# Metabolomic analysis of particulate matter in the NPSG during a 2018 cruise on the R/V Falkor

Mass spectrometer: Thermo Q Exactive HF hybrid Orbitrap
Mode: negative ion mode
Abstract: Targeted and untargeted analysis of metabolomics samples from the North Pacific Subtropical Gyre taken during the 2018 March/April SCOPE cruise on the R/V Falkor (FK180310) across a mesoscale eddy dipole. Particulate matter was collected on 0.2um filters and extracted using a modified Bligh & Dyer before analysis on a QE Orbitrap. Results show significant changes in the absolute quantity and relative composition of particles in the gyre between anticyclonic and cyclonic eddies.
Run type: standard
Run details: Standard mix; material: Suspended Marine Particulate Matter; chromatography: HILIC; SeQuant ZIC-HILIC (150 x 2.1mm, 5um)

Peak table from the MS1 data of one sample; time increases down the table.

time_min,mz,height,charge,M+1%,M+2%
20.71,151.050,1.2e5,-,-,-
20.72,162.066,3.7e5,-,-,-
20.72,158.008,1.3e5,-,-,-
20.72,95.979,1.2e5,-,-,-
20.72,199.062,1.1e5,-,-,-
20.72,135.019,1.0e5,-,-,-
20.72,230.967,9.1e4,-,-,-
20.74,199.170,1.5e5,-,-,-
20.74,207.088,8.7e4,-,-,-
20.78,61.002,3.1e5,-,-,-
20.78,87.019,8.8e4,-,-,-
20.80,61.027,2.9e5,-,-,-
20.80,162.078,9.1e4,-,-,-
20.82,61.998,1.5e5,-,-,-
20.85,272.925,1.1e5,-,-,-
20.86,61.009,1.6e5,-,-,-
20.86,134.985,7.9e4,-,-,-
20.88,133.059,1.6e5,-,-,-
20.88,121.028,1.5e5,-,-,-
20.88,147.056,1.4e5,-,-,-
20.88,94.913,1.1e5,-,-,-
20.88,129.091,8.4e4,-,-,-
20.89,184.062,1.5e5,-,-,-
20.89,257.921,1.5e5,-,-,-
20.94,249.970,1.2e5,-,-,-
20.94,89.023,1.2e5,-,-,-
20.94,191.093,1.1e5,-,-,-
20.94,137.054,8.7e4,-,-,-
20.94,158.072,8.4e4,-,-,-
20.94,96.959,7.8e4,-,-,-
20.95,84.019,2.0e5,-,-,-
20.95,174.940,1.4e5,-,-,-
20.95,135.067,1.4e5,-,-,-
20.95,204.089,1.2e5,-,-,-
20.97,99.019,4.3e5,-,-,-
20.97,69.008,4.2e5,-,-,-
20.97,111.019,4.1e5,-,-,-
20.97,76.987,2.6e5,-,-,-
20.97,67.029,2.5e5,-,-,-
20.97,98.035,2.3e5,-,-,-
20.97,117.020,1.6e5,-,-,-
20.97,72.992,1.6e5,-,-,-
20.97,112.039,1.6e5,-,-,-
20.97,160.062,1.4e5,-,-,-
20.97,129.030,1.2e5,-,-,-
20.97,99.055,1.0e5,-,-,-
20.97,153.030,1.0e5,-,-,-
20.97,155.045,9.0e4,-,-,-
20.97,87.019,9.0e4,-,-,-
20.97,116.928,8.1e4,-,-,-
20.98,61.036,1.9e5,-,-,-
20.98,128.034,8.8e4,-,-,-
21.01,176.046,1.3e5,-,-,-
21.01,196.062,1.2e5,-,-,-
21.01,203.057,9.6e4,-,-,-
21.03,138.066,3.6e5,-,-,-
21.03,133.040,3.2e5,-,-,-
21.03,202.073,3.2e5,-,-,-
21.03,187.062,3.1e5,-,-,-
21.03,177.077,3.0e5,-,-,-
21.03,191.057,2.3e5,-,-,-
21.03,216.089,2.3e5,-,-,-
21.03,174.067,1.8e5,-,-,-
21.03,185.082,1.6e5,-,-,-
21.03,158.035,1.5e5,-,-,-
21.03,64.000,1.2e5,-,-,-
21.03,180.077,1.1e5,-,-,-
21.03,182.056,9.9e4,-,-,-
21.04,123.055,5.1e5,-,-,-
21.04,90.009,5.1e5,-,-,-
21.04,121.040,5.0e5,-,-,-
21.04,147.067,4.3e5,-,-,-
21.04,149.046,3.9e5,-,-,-
21.04,161.046,3.8e5,-,-,-
21.04,160.051,3.6e5,-,-,-
21.04,146.035,3.5e5,-,-,-
21.04,137.035,3.5e5,-,-,-
21.04,119.024,3.4e5,-,-,-
21.04,186.078,3.2e5,-,-,-
21.04,144.056,2.8e5,-,-,-
21.04,172.062,2.5e5,-,-,-
21.04,146.071,2.4e5,-,-,-
21.04,166.061,2.4e5,-,-,-
21.04,96.056,2.3e5,-,-,-
21.04,135.055,2.0e5,-,-,-
21.04,173.083,2.0e5,-,-,-
21.04,193.073,1.9e5,-,-,-
21.04,158.046,1.9e5,-,-,-
21.04,165.077,1.9e5,-,-,-
21.04,203.093,1.5e5,-,-,-
21.04,228.089,1.5e5,-,-,-
21.04,172.051,1.5e5,-,-,-
21.04,119.060,1.4e5,-,-,-
21.04,199.062,1.4e5,-,-,-
21.04,230.105,1.4e5,-,-,-
21.04,60.974,1.3e5,-,-,-
21.04,241.084,1.1e5,-,-,-
21.04,215.093,9.9e4,-,-,-
21.04,96.976,6.1e4,-,-,-
21.06,190.073,2.2e5,-,-,-
21.06,110.043,2.0e5,-,-,-
21.06,135.030,1.7e5,-,-,-
21.06,219.089,1.6e5,-,-,-
21.06,208.950,1.5e5,-,-,-
21.06,225.089,1.4e5,-,-,-
21.06,84.027,9.5e4,-,-,-
21.06,155.035,9.1e4,-,-,-
21.09,111.055,4.2e5,-,-,-
21.09,96.008,2.9e5,-,-,-
21.09,104.024,1.8e5,-,-,-
21.09,76.003,1.8e5,-,-,-
21.09,137.940,1.2e5,-,-,-
21.09,79.029,1.1e5,-,-,-
21.09,137.046,9.6e4,-,-,-
21.09,185.046,9.3e4,-,-,-
21.10,201.078,2.1e5,-,-,-
21.10,179.057,1.8e5,-,-,-
21.10,184.937,1.4e5,-,-,-
21.10,218.068,1.4e5,-,-,-
21.10,135.019,1.3e5,-,-,-
21.10,157.015,1.2e5,-,-,-
21.10,92.032,1.0e5,-,-,-
21.10,117.045,1.0e5,-,-,-
21.12,95.979,9.7e4,-,-,-
21.12,193.973,8.9e4,-,-,-
21.13,200.094,1.1e5,-,-,-
21.13,213.089,1.0e5,-,-,-
21.13,129.091,9.0e4,-,-,-
21.15,94.003,3.2e5,-,-,-
21.15,61.036,2.0e5,-,-,-
21.15,191.093,1.7e5,-,-,-
21.15,151.062,1.5e5,-,-,-
21.15,230.967,1.1e5,-,-,-
21.15,143.035,7.3e4,-,-,-
21.16,134.071,1.9e5,-,-,-
21.16,61.009,1.4e5,-,-,-
21.18,105.935,1.4e5,-,-,-
21.18,117.003,9.2e4,-,-,-
21.18,138.913,8.1e4,-,-,-
21.19,61.002,4.6e5,-,-,-
21.19,60.869,3.4e5,-,-,-
21.19,72.008,1.3e5,-,-,-
21.19,188.954,1.2e5,-,-,-
21.21,158.072,9.1e4,-,-,-
21.23,180.077,1.4e5,-,-,-
21.24,61.027,2.4e5,-,-,-
21.24,176.046,1.3e5,-,-,-
21.26,83.993,1.1e5,-,-,-
21.27,198.078,2.3e5,-,-,-
21.27,210.078,1.7e5,-,-,-
21.27,177.041,1.3e5,-,-,-
21.27,183.067,1.0e5,-,-,-
21.27,226.073,9.1e4,-,-,-
21.29,159.067,5.0e5,-,-,-
21.29,107.043,4.4e5,-,-,-
21.29,162.066,4.3e5,-,-,-
21.29,189.078,3.3e5,-,-,-
21.29,173.046,2.8e5,-,-,-
21.29,116.024,2.8e5,-,-,-
21.29,179.057,1.7e5,-,-,-
21.29,188.057,1.7e5,-,-,-
21.29,161.082,1.5e5,-,-,-
21.29,154.061,1.5e5,-,-,-
21.29,142.040,1.5e5,-,-,-
21.29,164.082,1.5e5,-,-,-
21.29,132.019,1.3e5,-,-,-
21.29,135.019,1.3e5,-,-,-
21.29,92.032,1.1e5,-,-,-
21.29,146.054,9.7e4,-,-,-
21.29,84.027,9.0e4,-,-,-
21.29,225.089,8.3e4,-,-,-
21.30,205.072,1.8e5,-,-,-
21.30,159.030,1.6e5,-,-,-
21.30,97.003,1.2e5,-,-,-
21.30,176.082,1.2e5,-,-,-
21.30,172.051,1.1e5,-,-,-
21.30,141.030,9.5e4,-,-,-
21.30,190.062,9.3e4,-,-,-
21.30,99.044,7.3e4,-,-,-
21.32,117.020,1.4e5,-,-,-
21.32,94.963,1.2e5,-,-,-
21.32,112.039,1.2e5,-,-,-
21.32,115.014,1.1e5,-,-,-
21.32,258.944,1.0e5,-,-,-
21.32,87.019,1.0e5,-,-,-
21.32,134.984,9.7e4,-,-,-
21.32,149.054,7.5e4,-,-,-
21.33,60.967,4.4e5,-,-,-
21.33,134.960,1.1e5,-,-,-
21.35,61.018,2.6e5,-,-,-
21.35,272.924,1.0e5,-,-,-
21.35,166.957,6.2e4,-,-,-
21.36,60.869,3.7e5,-,-,-
21.36,73.028,1.4e5,-,-,-
21.38,230.967,1.1e5,-,-,-
21.39,61.017,4.4e5,-,-,-
21.39,188.954,1.1e5,-,-,-
21.39,136.978,9.2e4,-,-,-
21.41,61.027,2.6e5,-,-,-
21.41,107.037,1.1e5,-,-,-
